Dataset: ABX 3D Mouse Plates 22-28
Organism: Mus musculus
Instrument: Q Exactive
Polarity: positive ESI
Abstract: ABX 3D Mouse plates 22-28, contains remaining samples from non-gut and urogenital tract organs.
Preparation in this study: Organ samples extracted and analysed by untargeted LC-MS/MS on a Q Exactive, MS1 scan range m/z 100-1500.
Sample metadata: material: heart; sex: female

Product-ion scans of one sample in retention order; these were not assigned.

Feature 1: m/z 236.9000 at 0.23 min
55.0017:5 82.9024:4 110.1019:4 112.1122:5 122.9247:29 134.9989:5 149.0114:100 153.1963:4 162.0434:10 166.0020:10 169.9860:12 176.0585:31 176.9371:5 184.0125:9 191.0326:10 195.0032:10 209.0437:8

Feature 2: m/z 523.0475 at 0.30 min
130.0500:1 147.0764:5 147.1128:3 148.0039:100 148.0606:11 273.0198:13 291.0162:6 398.0249:4

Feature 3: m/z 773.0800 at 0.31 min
148.0039:100 273.0186:28 398.0345:21 481.2801:2 529.3677:2

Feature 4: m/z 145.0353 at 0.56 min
55.9350:2 56.9653:3 56.9815:1 60.9867:1 62.9295:2 72.0812:1 72.9374:3 78.9972:1 80.0498:1 84.9597:11 85.0285:4 87.0442:2 90.9480:2 97.0078:6 103.0540:1 104.0086:5 117.0699:6 118.9426:1 118.9678:2 120.0238:1 121.9663:12 122.0192:100 126.9555:6 127.1025:1 145.0356:2

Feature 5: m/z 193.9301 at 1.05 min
57.0402:1 58.0656:26 72.0264:1 82.9841:1 107.0493:5 130.0197:1 135.0441:100 170.9139:10 188.9246:27 193.9300:21

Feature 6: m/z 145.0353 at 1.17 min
53.9396:1 55.9349:1 56.9650:1 62.9295:1 78.9974:2 84.9598:18 90.9478:1 97.0076:5 102.9706:2 104.0087:5 116.9659:2 117.0699:5 118.9675:2 121.9663:14 122.0192:100 126.9558:6 135.0071:1 145.0351:2

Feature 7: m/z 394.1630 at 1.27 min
86.0966:15 104.1070:100 184.0734:81 259.0405:8 394.1604:28

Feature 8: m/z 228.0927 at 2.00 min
56.0089:12 153.1941:14 228.0929:100

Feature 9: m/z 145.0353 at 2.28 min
62.9296:1 78.9972:3 84.9597:11 90.0783:1 97.0078:6 104.0088:4 115.0543:1 117.0698:12 121.9663:7 122.0193:100 123.0231:1 126.9560:1

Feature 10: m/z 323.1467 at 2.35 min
212.1558:4 305.1354:17 323.1462:100

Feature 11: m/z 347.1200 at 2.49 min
57.0177:4 70.0653:5 89.0719:4 114.0282:5 136.0617:100 164.0709:10 166.0513:5 182.0817:11 208.0607:21 226.0861:9 240.1023:20 256.0972:8 258.1139:6 268.0974:23 269.0923:8 284.0925:20 287.1027:21 301.1184:11 319.1277:5 347.1222:84

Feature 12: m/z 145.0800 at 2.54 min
84.9597:12 91.0541:1 97.0076:7 103.0544:1 104.0084:3 115.0543:1 117.0698:11 118.0647:1 121.9661:7 122.0192:100 130.0783:1 140.0295:1

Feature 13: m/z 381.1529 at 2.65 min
70.0653:6 81.0337:5 91.9146:5 120.0809:10 237.1197:6 354.3569:8 381.1502:100

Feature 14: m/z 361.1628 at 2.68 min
50.9921:5 60.0516:5 66.0855:5 86.0967:10 101.1128:6 104.1070:8 361.1633:100

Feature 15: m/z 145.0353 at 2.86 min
78.9973:2 84.9598:11 91.0543:1 97.0077:6 104.0087:3 115.0543:2 117.0699:13 121.9662:5 122.0193:100 145.0359:3

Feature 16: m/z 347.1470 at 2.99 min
67.0002:4 73.0424:5 83.0804:5 113.0150:5 136.0617:79 161.0581:6 216.0818:5 317.9887:5 347.1461:100

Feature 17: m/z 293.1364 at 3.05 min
107.0491:8 137.0457:100 139.1120:11 163.0401:6 293.1357:38

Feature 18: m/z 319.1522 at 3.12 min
69.9707:5 81.0779:5 87.0442:6 240.9296:6 301.1408:7 304.6939:6 319.1519:100

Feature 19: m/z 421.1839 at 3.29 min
65.9949:4 86.0965:11 92.9309:6 95.0483:6 107.0496:13 136.0615:6 146.0899:6 305.7765:5 421.1816:100

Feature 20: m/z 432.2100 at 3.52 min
63.8831:4 91.0550:5 432.2074:100

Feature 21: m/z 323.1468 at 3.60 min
104.1069:10 184.0740:10 224.0670:7 262.1897:7 271.8525:7 323.1469:100

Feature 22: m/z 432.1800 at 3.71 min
67.0546:45 70.9337:37 91.0543:59 105.0695:47 107.0494:46 131.0859:70 143.8532:57 145.0657:60 171.1178:73 199.1121:100 291.1572:89 407.7433:51 419.6978:50

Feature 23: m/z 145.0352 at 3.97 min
62.9293:3 78.9973:2 84.9598:9 91.0543:2 97.0077:6 103.9555:2 104.0084:4 115.0543:2 117.0697:14 118.9669:2 121.9661:17 122.0191:100 122.9645:2 145.0350:3

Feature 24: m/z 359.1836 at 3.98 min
86.9672:5 93.0702:5 138.0219:6 162.0827:5 176.8613:5 254.7421:5 261.1264:7 262.1652:4 359.1837:100

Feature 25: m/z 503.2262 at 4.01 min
64.9418:6 104.1071:11 184.0723:12 248.1258:8 392.0091:8 503.2235:100

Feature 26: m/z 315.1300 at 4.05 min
55.0185:4 60.9523:3 79.0544:4 91.0546:3 95.0492:3 109.0653:4 129.0694:4 131.0858:4 173.0959:3 210.0913:4 213.1039:7 226.0733:24 227.1173:5 229.0976:26 240.0891:7 241.0971:100 242.1004:5 255.1125:62 268.0845:4 269.1284:7 283.1073:86 284.1096:6

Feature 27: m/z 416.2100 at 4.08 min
83.0491:4 89.0600:4 416.2118:100

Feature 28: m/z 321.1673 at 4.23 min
55.0182:5 66.0158:5 93.0697:6 95.0859:10 104.1069:7 113.0599:8 115.0530:6 183.1007:5 184.0728:7 259.7463:7 321.1656:100

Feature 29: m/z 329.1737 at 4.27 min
69.0700:2 86.0722:3 104.1069:4 139.0727:39 141.0701:3 149.0593:3 151.0728:100 153.0884:72 329.1721:47

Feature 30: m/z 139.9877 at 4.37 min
56.9652:5 57.9352:17 67.9352:3 72.9375:1 74.0966:11 75.9452:1 98.9613:11 116.9719:100 117.9754:1 139.9882:5

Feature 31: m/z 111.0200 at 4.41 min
55.0183:1 55.0547:3 55.9349:1 67.0547:3 68.0579:3 69.9343:4 70.9421:5 70.9581:9 78.9990:4 79.9969:1 83.0492:1 87.0040:5 88.0043:100 88.9525:2 88.9686:3 89.0019:24 93.0700:1 97.0095:36 98.0072:10 106.0150:1

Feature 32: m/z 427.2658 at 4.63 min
54.9887:1 101.0596:1 105.0918:1 184.0747:1 325.2929:1 333.2090:2 427.2675:100

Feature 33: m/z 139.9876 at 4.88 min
56.9653:4 57.9353:17 67.9352:2 72.9374:2 74.0967:5 98.9613:11 113.9638:2 116.9719:100 126.9666:1 139.9881:5

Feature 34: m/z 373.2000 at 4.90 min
55.0184:6 67.0546:5 79.0546:18 81.0702:7 83.0498:5 91.0541:44 93.0700:9 97.0645:5 105.0699:94 107.0490:7 107.0857:7 109.0648:22 117.0700:16 119.0853:36 133.1012:90 137.0601:6 143.0856:6 145.1021:6 147.0805:18 151.1113:5 159.0802:5 169.1012:7 183.1165:6 276.9076:5 323.1953:5 355.1902:6 358.6684:5 373.1974:100

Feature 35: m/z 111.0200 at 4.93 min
55.9349:1 57.9352:1 69.9343:3 70.9421:8 70.9582:8 77.9989:3 78.9990:4 87.0041:13 88.0043:100 88.9524:3 88.9684:2 89.0020:21 97.0096:35 98.0072:7 106.0148:1

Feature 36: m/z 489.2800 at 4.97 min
123.0805:35 131.0856:48 133.1021:32 168.0497:33 173.1327:54 191.1422:100 196.2120:35 231.9854:32 233.1525:39 303.0865:32 396.2049:35

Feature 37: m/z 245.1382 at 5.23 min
55.0547:34 57.0340:18 67.0547:23 69.0338:13 69.0702:6 79.0544:15 81.0701:18 83.0856:29 91.0545:5 93.0701:14 97.1013:100 107.0857:27 115.9644:8 125.0961:98 131.0858:7 135.0806:7 143.0857:7 145.1017:5 149.0120:5 171.1016:21 171.1162:6 189.1118:74 204.1090:7 212.8796:7 227.1265:10 227.1793:5 235.8962:7 245.1349:61

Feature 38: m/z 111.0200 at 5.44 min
55.0547:1 57.9353:1 69.9343:2 70.9421:6 70.9581:6 77.9989:3 78.9991:4 87.0041:13 88.0043:100 88.9524:2 88.9685:2 89.0020:23 97.0096:32 98.0072:7

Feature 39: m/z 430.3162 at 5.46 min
57.0337:21 114.0908:24 154.1356:26 181.0495:26 184.0724:100 260.9460:27 293.2091:35 358.7556:33

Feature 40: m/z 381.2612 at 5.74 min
381.2051:10 381.2609:100

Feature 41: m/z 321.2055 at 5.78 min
55.0547:12 67.0545:17 71.0494:16 79.0544:16 81.0702:22 93.0698:16 97.1011:18 107.0491:10 107.0858:24 109.0647:12 121.0648:20 121.1011:11 125.0962:25 131.0854:12 135.0805:17 145.1011:11 157.1015:11 159.0807:15 161.0962:12 163.0755:87 203.1275:24 219.1380:48 233.1539:40 251.1642:14 261.1844:11 271.1695:15 289.1795:100 321.2086:52

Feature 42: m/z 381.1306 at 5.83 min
381.1311:100 381.2610:19

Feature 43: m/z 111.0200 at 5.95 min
57.9352:1 69.9342:1 70.9421:4 70.9581:4 77.9988:4 78.9990:4 87.0041:14 88.0043:100 88.9524:1 88.9684:1 89.0019:24 97.0095:31 98.0071:7

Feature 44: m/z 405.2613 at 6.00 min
84.9992:4 86.0963:5 158.0908:4 184.0741:28 232.0621:4 249.1454:5 276.2136:4 364.1338:6 365.1384:7 405.2655:100

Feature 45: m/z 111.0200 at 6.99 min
55.0548:1 57.9353:1 70.9421:2 70.9581:2 77.9989:3 78.9990:3 87.0041:17 88.0043:100 89.0020:21 96.0093:1 97.0095:33 98.0072:7 106.0149:1

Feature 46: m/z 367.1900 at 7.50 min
97.8762:5 111.1093:5 116.9720:48 116.9845:23 131.0004:12 140.0010:6 145.0163:13 148.9622:6 157.0159:9 158.9952:32 162.0446:7 173.0112:63 174.9901:62 177.0060:32 181.0525:11 185.0112:9 187.0267:7 189.0054:67 199.0273:6 203.0222:8 207.8094:7 213.0406:5 285.1359:38 303.1465:100 321.1555:59 326.1641:10 344.0118:6 344.1728:8

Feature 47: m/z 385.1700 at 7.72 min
131.0002:16 140.9846:42 142.9998:20 155.0006:12 157.0159:16 167.0005:18 169.0160:16 170.9950:34 174.9900:42 177.0204:24 185.0108:29 189.0058:100 191.0004:17 191.0365:12 197.0108:17 203.0206:19 209.0108:19 211.0266:27 215.0210:13 215.0373:12 223.0264:18 231.0680:12 235.0270:13 237.0423:12 263.0579:12 277.0727:13 315.0863:13 385.1678:100

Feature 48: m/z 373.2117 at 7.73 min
56.0219:2 85.0198:2 115.0189:3 161.9019:2 331.2244:6 373.2120:100

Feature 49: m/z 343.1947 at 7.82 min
56.9654:5 57.0703:2 71.0857:3 71.9524:3 77.9815:2 101.1388:3 307.0172:3 343.1943:100

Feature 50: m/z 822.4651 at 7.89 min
62.9822:3 86.0966:26 87.0998:2 88.9975:15 104.1073:2 125.0002:2 125.9054:1 146.9818:3 162.9075:3 184.0734:100 185.0757:3 315.2274:2 327.2273:55 328.2303:2 430.1768:10 444.1589:3 638.4451:3

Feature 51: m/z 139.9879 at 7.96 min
57.9353:18 72.9374:2 74.0967:10 98.9613:10 116.9719:100 126.9675:1 139.9879:6
